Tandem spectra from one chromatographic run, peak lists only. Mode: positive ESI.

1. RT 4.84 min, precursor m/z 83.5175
(53.3587 | 278) (56.0501 | 999) (57.6202 | 250) (59.2126 | 266) (60.2189 | 265) (60.6548 | 270) (66.5713 | 244) (73.5955 | 272)

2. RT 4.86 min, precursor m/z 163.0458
(56.9654 | 26) (80.9457 | 54) (84.9600 | 51) (105.0338 | 63) (116.9664 | 107) (122.0191 | 67) (138.0342 | 79) (139.9822 | 206) (140.0298 | 999) (163.0458 | 563)

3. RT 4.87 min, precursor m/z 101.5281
(56.9655 | 999) (70.0131 | 161) (79.0183 | 510) (88.0235 | 174)

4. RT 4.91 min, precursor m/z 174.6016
(55.0550 | 30) (56.9656 | 103) (58.9612 | 210) (72.9377 | 22) (84.9601 | 999) (86.0971 | 21) (92.9500 | 377) (99.0036 | 81) (99.9871 | 167) (102.9705 | 142) (105.0702 | 20) (110.9604 | 32) (113.9638 | 297) (117.9979 | 66) (122.0195 | 228) (123.0152 | 24) (123.0232 | 75) (125.9866 | 81) (130.9971 | 31) (131.9744 | 69) (132.0039 | 24) (133.0073 | 30) (137.0820 | 26) (139.0833 | 33) (141.9581 | 133) (143.9968 | 78) (146.0873 | 21) (148.0884 | 118) (150.0140 | 145) (151.0180 | 143) (152.0182 | 40) (152.0870 | 25) (154.0878 | 38) (159.9692 | 82) (163.0938 | 89) (172.0993 | 28)

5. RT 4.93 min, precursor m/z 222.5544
(56.9655 | 207) (82.9955 | 47) (85.0110 | 24) (97.9916 | 66) (113.0041 | 33) (114.0120 | 35) (116.0021 | 29) (116.0096 | 20) (122.0093 | 40) (123.0172 | 26) (158.9696 | 70) (171.9916 | 35) (174.9848 | 45) (176.9805 | 999) (181.9858 | 84) (194.9913 | 136) (199.9965 | 791) (212.0741 | 21)

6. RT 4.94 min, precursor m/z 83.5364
(56.0502 | 999) (70.9232 | 472) (70.9267 | 279)

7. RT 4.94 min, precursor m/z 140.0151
(56.9655 | 271) (57.9353 | 29) (74.0969 | 999) (114.0890 | 80) (116.9722 | 93) (116.9857 | 28)

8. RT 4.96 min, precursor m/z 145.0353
(60.9871 | 43) (62.9297 | 22) (78.9976 | 74) (97.0079 | 107) (104.0088 | 34) (121.9662 | 49) (122.0193 | 999) (145.0351 | 120)

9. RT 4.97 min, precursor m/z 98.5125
(56.9655 | 999)

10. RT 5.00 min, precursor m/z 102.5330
(56.9655 | 999) (70.0131 | 136) (79.0184 | 396) (88.0235 | 193)

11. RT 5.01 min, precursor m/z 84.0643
(56.0502 | 999) (57.0709 | 37) (67.0548 | 31)

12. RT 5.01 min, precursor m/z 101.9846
(56.9655 | 999) (70.0132 | 122) (70.9429 | 21) (79.0184 | 485) (88.0235 | 237)

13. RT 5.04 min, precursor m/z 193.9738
(56.9655 | 25) (58.0658 | 250) (107.0494 | 185) (135.0440 | 999) (170.9575 | 22) (176.0703 | 26)

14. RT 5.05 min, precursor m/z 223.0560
(56.9655 | 71) (97.9916 | 27) (149.0232 | 59) (158.9695 | 59) (174.9847 | 41) (176.9804 | 999) (181.9856 | 95) (194.9910 | 142) (199.9964 | 782)

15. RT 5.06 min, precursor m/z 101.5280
(56.9655 | 999) (59.0610 | 22) (70.0131 | 168) (79.0183 | 508) (88.0235 | 165)

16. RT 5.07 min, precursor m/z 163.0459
(56.9655 | 36) (80.9457 | 62) (84.9602 | 41) (98.9556 | 27) (105.0335 | 61) (116.9664 | 120) (122.0190 | 79) (129.0623 | 47) (138.0341 | 78) (139.9820 | 209) (140.0297 | 999) (163.0457 | 575)

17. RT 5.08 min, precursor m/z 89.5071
(61.0291 | 259) (72.0451 | 156) (72.0813 | 999)

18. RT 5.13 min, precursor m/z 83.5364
(53.3520 | 186) (54.1668 | 202) (56.0502 | 953) (56.2301 | 158) (67.4039 | 188) (69.8434 | 999) (69.8476 | 661) (80.6949 | 192)

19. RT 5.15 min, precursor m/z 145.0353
(60.9872 | 40) (62.9297 | 21) (78.9975 | 62) (97.0079 | 105) (104.0089 | 34) (121.9662 | 56) (122.0193 | 999) (145.0351 | 136)

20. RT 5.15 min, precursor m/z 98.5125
(56.9655 | 999) (70.0657 | 26)

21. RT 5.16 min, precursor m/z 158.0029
(56.9656 | 99) (57.0708 | 49) (78.9975 | 197) (86.0969 | 26) (97.0080 | 610) (102.0916 | 164) (106.9922 | 576) (112.0758 | 61) (112.1123 | 77) (115.0468 | 22) (120.0238 | 72) (125.0025 | 999) (130.0080 | 100) (148.0190 | 125)

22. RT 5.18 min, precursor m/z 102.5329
(56.9655 | 999) (70.0132 | 110) (79.0183 | 448) (88.0235 | 184)

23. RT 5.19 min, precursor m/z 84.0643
(56.0502 | 999) (60.9975 | 36)

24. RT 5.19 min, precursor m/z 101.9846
(56.9655 | 999) (70.0132 | 148) (79.0184 | 528) (88.0236 | 221)

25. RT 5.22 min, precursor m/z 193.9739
(56.9655 | 20) (58.0659 | 280) (91.0546 | 30) (107.0494 | 191) (135.0441 | 999) (152.9474 | 22) (170.9576 | 35) (176.0709 | 23)

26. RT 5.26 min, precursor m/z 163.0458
(56.9655 | 28) (80.9456 | 62) (84.9601 | 37) (105.0338 | 52) (116.9662 | 86) (122.0192 | 72) (138.0339 | 71) (139.9819 | 159) (140.0296 | 999) (163.0457 | 605)

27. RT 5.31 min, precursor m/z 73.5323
(53.9274 | 78) (54.1254 | 79) (56.0502 | 999) (57.0342 | 224) (59.3478 | 90)

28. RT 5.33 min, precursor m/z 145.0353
(60.9872 | 45) (62.9297 | 27) (78.9975 | 66) (97.0079 | 112) (104.0088 | 38) (121.9662 | 56) (122.0193 | 999) (140.0296 | 21) (145.0351 | 155)

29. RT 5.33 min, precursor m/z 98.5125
(56.9655 | 999) (57.0454 | 20)

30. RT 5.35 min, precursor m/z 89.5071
(58.2058 | 56) (61.0290 | 415) (63.7553 | 52) (67.6365 | 57) (71.5463 | 84) (72.0449 | 143) (72.0813 | 999)

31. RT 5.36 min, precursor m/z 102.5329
(56.9655 | 999) (70.0131 | 123) (79.0183 | 369) (88.0235 | 185)

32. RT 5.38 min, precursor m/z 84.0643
(56.0502 | 999)

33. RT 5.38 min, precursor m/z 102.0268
(56.9655 | 999) (70.0131 | 119) (79.0183 | 454) (88.0235 | 221)

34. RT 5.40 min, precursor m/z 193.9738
(56.9654 | 40) (58.0658 | 242) (107.0493 | 173) (135.0440 | 999) (151.0627 | 56) (166.0864 | 45)

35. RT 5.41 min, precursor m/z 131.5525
(60.9871 | 28) (69.0705 | 26) (78.9975 | 56) (80.9930 | 36) (86.0969 | 452) (97.0079 | 107) (99.0036 | 490) (104.0085 | 35) (120.0237 | 21) (122.0193 | 999)

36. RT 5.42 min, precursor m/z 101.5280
(56.9655 | 999) (59.0610 | 25) (70.0131 | 167) (79.0183 | 506) (88.0235 | 165)

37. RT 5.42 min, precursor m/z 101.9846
(56.9655 | 999) (70.0131 | 116) (79.0184 | 523) (88.0236 | 234)

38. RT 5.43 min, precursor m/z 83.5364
(55.4759 | 553) (55.6349 | 555) (56.0502 | 999)

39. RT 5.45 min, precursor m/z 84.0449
(56.0502 | 221) (84.0449 | 999)

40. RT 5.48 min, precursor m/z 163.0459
(80.9455 | 61) (84.9603 | 62) (105.0336 | 81) (116.9663 | 100) (122.0191 | 91) (138.0339 | 57) (139.9822 | 251) (140.0298 | 999) (163.0457 | 706)

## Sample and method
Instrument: Q Exactive Plus
Extract: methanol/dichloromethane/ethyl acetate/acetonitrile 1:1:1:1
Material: backyard soil
Setting: city: Hummelstown
State: PA
Method: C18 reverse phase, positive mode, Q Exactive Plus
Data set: Universtiy of Oklahoma USA soils 2019
MassIVE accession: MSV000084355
